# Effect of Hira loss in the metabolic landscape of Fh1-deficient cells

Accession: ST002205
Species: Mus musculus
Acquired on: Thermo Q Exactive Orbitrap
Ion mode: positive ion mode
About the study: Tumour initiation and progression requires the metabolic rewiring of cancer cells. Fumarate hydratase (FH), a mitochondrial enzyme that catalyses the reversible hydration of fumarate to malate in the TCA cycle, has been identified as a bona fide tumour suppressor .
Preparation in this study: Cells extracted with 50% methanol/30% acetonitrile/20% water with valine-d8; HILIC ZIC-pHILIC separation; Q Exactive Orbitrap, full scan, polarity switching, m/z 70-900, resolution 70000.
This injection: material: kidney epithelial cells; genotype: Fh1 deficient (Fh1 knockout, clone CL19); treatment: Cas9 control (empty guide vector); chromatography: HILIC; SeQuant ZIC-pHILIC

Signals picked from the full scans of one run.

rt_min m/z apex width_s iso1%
20.97 220.133 2.3e5 24 -
20.97 252.003 2.0e5 59 -
20.99 252.048 3.8e5 73 -
20.99 247.226 3.2e5 20 -
20.99 243.149 2.7e5 31 -
20.99 394.352 2.0e5 11 -
21.01 251.054 3.4e5 77 -
21.01 91.054 2.8e5 45 -
21.01 350.326 2.5e5 11 -
21.01 278.211 1.9e5 13 -
21.01 364.341 1.9e5 8 -
21.01 578.273 1.9e5 11 -
21.02 388.226 1.5e6 12 27
21.02 96.064 3.4e5 105 -
21.02 208.169 2.8e5 24 -
21.02 254.994 2.3e5 34 -
21.02 264.253 1.9e5 20 -
21.04 279.159 1.9e6 22 18
21.04 149.023 1.4e6 44 -
21.04 290.186 4.3e5 15 -
21.04 249.185 4.2e5 13 -
21.04 223.096 3.4e5 47 -
21.04 294.206 3.1e5 12 -
21.04 205.086 2.8e5 20 -
21.04 354.206 2.7e5 14 -
21.04 356.279 2.6e5 12 -
21.04 230.117 2.0e5 21 -
21.04 166.086 2.0e5 22 -
21.04 258.279 1.9e5 13 -
21.04 244.133 1.9e5 21 -
21.10 126.055 6.4e5 35 -
21.10 202.180 4.4e5 57 -
21.10 237.196 2.3e5 24 -
21.10 272.258 1.9e5 9 -
21.12 88.076 2.3e6 41 -
21.12 391.284 7.9e5 22 28
21.12 200.201 3.3e5 18 -
21.12 172.133 2.4e5 47 -
21.12 244.190 2.0e5 40 -
21.12 110.060 1.9e5 44 -
